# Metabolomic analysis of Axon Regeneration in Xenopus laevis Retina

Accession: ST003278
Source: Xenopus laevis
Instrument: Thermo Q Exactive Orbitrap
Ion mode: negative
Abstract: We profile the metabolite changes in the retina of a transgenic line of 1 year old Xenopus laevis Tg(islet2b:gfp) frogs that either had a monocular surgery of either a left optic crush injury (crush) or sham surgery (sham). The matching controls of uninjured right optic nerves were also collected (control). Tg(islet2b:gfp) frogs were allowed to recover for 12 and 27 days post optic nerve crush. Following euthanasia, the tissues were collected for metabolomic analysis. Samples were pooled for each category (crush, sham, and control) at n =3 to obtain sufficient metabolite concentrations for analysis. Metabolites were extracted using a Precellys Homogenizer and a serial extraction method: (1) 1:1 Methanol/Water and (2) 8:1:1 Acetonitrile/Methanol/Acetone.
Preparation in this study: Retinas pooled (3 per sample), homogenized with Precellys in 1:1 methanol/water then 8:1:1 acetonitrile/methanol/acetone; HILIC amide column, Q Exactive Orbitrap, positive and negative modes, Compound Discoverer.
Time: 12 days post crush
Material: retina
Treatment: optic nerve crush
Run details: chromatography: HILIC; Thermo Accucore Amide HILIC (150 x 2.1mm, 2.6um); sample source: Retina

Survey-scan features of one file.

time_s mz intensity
144 269.7462 7.3e5
144 164.8352 6.8e5
144 82.9706 6.1e5
144 265.7501 5.3e5
144 137.0080 4.9e5
144 206.7888 4.5e5
145 91.0023 9.5e7
145 134.8649 1.5e6
145 136.8620 9.5e5
146 91.0023 2.2e8
146 180.8116 4.6e5
149 91.0023 2.5e8
151 132.8667 3.6e6
151 190.9278 1.3e6
151 221.8001 1.1e6
151 155.8731 1.1e6
152 80.9735 3.3e6
152 137.0080 1.9e6
152 105.0180 6.1e5
155 132.8667 1.1e6
155 90.9998 8.1e5
155 90.9932 5.2e5
156 195.8102 3.1e6
157 91.0023 5.8e8
157 186.1029 8.4e5
158 199.8043 2.0e6
158 82.9706 1.7e6
158 137.0080 1.7e6
158 89.0231 6.1e5
159 91.0023 6.1e8
160 186.1029 1.0e6
161 91.0023 6.4e8
161 137.0080 1.9e6
161 82.9528 9.1e5
162 145.0496 4.5e5
163 91.0111 8.0e5
163 136.0334 5.4e5
163 90.9903 5.3e5
164 135.0301 1.4e7
164 181.0359 3.3e6
165 91.0023 6.6e8
166 82.9528 1.3e6
166 186.1029 1.1e6
167 91.0255 5.6e5
168 214.1344 1.3e6
169 91.0023 6.9e8
169 137.0080 1.6e6
171 91.0023 6.6e8
171 114.0162 1.1e6
171 257.8190 5.0e5
173 91.0013 8.0e6
174 80.9735 5.6e6
174 197.8073 5.3e6
174 82.9706 2.0e6
174 89.0231 7.4e5
174 201.8014 6.8e5
175 105.0180 3.0e6
175 82.9528 1.5e6
175 214.1344 1.4e6
175 162.8381 8.8e5
175 134.8637 7.3e5
175 88.0026 6.0e5
175 84.9498 4.8e5
177 91.0023 6.9e8
177 190.9277 3.6e6
177 186.1029 1.3e6
177 189.9308 7.1e5
177 146.9376 6.6e5
177 187.8603 5.5e5
177 235.0833 5.4e5
177 136.0335 5.3e5
178 137.0080 2.3e6
178 286.0809 1.8e6
178 158.9901 7.7e5
179 91.0137 5.7e5
180 80.9735 4.2e6
181 91.0023 7.0e8
181 190.9277 2.4e6
182 162.8381 1.1e6
183 112.9844 7.2e6
183 256.0493 6.2e5
185 197.8073 5.5e6
185 90.9894 4.5e5
186 172.0871 5.8e7
186 82.9706 1.5e6
187 218.0930 9.3e6
187 91.0042 4.3e6
187 160.8411 1.1e6
187 82.9528 1.1e6
187 91.0063 7.7e5
187 91.0079 6.9e5
187 155.8732 4.5e5
188 132.8667 2.3e6
188 134.8638 1.4e6
188 88.0027 5.9e5
189 91.0023 6.6e8
189 105.0181 3.2e6
190 91.0023 6.6e8
193 91.0023 6.5e8
193 218.0930 9.5e6
193 80.9735 4.5e6
193 186.1029 1.3e6
194 137.0081 2.6e6
195 91.0023 6.9e8
196 151.0251 2.4e6
196 88.0027 6.1e5
200 91.0023 6.5e8
201 105.0181 4.9e6
202 172.0871 7.3e7
202 214.1345 2.0e6
202 219.0964 1.3e6
202 91.0112 8.7e5
203 197.8073 8.1e6
203 151.0251 2.6e6
203 200.1187 1.7e6
203 186.1029 1.4e6
203 173.0842 8.1e5
204 91.0023 6.2e8
204 195.8102 6.2e6
204 82.9528 9.6e5
204 201.8014 8.9e5
206 91.0023 5.7e8
208 524.2782 1.0e7
208 80.9735 4.3e6
208 132.8667 1.8e6
208 91.0142 5.8e5
209 134.8637 1.2e6
210 134.8649 6.7e5
211 91.0023 6.7e8
212 88.0027 5.8e5
213 82.9706 1.3e6
213 91.0256 5.0e5
214 218.0930 8.2e6
215 92.0058 1.4e7
216 91.0023 6.1e8
216 132.8667 8.2e6
216 190.9277 5.9e6
216 134.8638 4.8e6
216 136.8620 2.1e6
216 160.8411 1.9e6
216 162.8381 1.7e6
216 186.1029 1.5e6
216 82.9528 1.4e6
216 189.9308 1.2e6
216 235.9258 8.9e5
216 286.0809 7.1e5
216 187.8603 6.6e5
216 148.0063 6.4e5
216 164.8352 6.1e5
216 172.0841 6.0e5
216 178.8147 4.9e5
216 189.8574 4.7e5
216 172.0832 4.7e5
216 84.9498 4.7e5
217 112.9844 6.6e6
217 80.9735 3.6e6
217 146.9376 1.4e6
217 136.8608 9.0e5
217 204.9435 7.2e5
218 91.0023 6.4e8
222 80.9735 3.8e6
222 137.0081 2.6e6
222 158.9901 5.6e5
223 91.0023 7.0e8
223 88.0027 6.6e5
224 525.2816 2.3e6
224 500.2784 6.4e5
224 155.8732 6.3e5
225 91.0023 6.9e8
225 105.0181 5.3e6
225 134.8647 4.1e6
225 160.8414 1.0e6
225 82.9528 9.7e5
225 135.0747 4.6e5
226 92.0057 1.6e7
226 137.0080 2.1e6
227 88.0027 5.5e5
228 91.0023 7.0e8
230 612.3309 5.9e6
230 498.2628 7.7e5
230 186.1029 7.1e5
232 91.0023 6.6e8
232 80.9735 3.8e6
233 150.0411 2.9e6
233 197.8073 2.4e6
233 195.8102 1.9e6
233 199.8044 1.2e6
233 196.0470 1.2e6
234 82.9528 8.2e5
235 91.0023 6.5e8
235 88.0027 5.5e5
237 91.0023 5.7e8
237 566.3464 3.2e6
237 540.3307 2.2e6
237 538.3150 1.6e6
237 586.3152 4.8e5
238 91.0023 6.5e8
239 132.8667 2.1e6
239 197.8073 2.0e6
240 90.9933 8.2e5
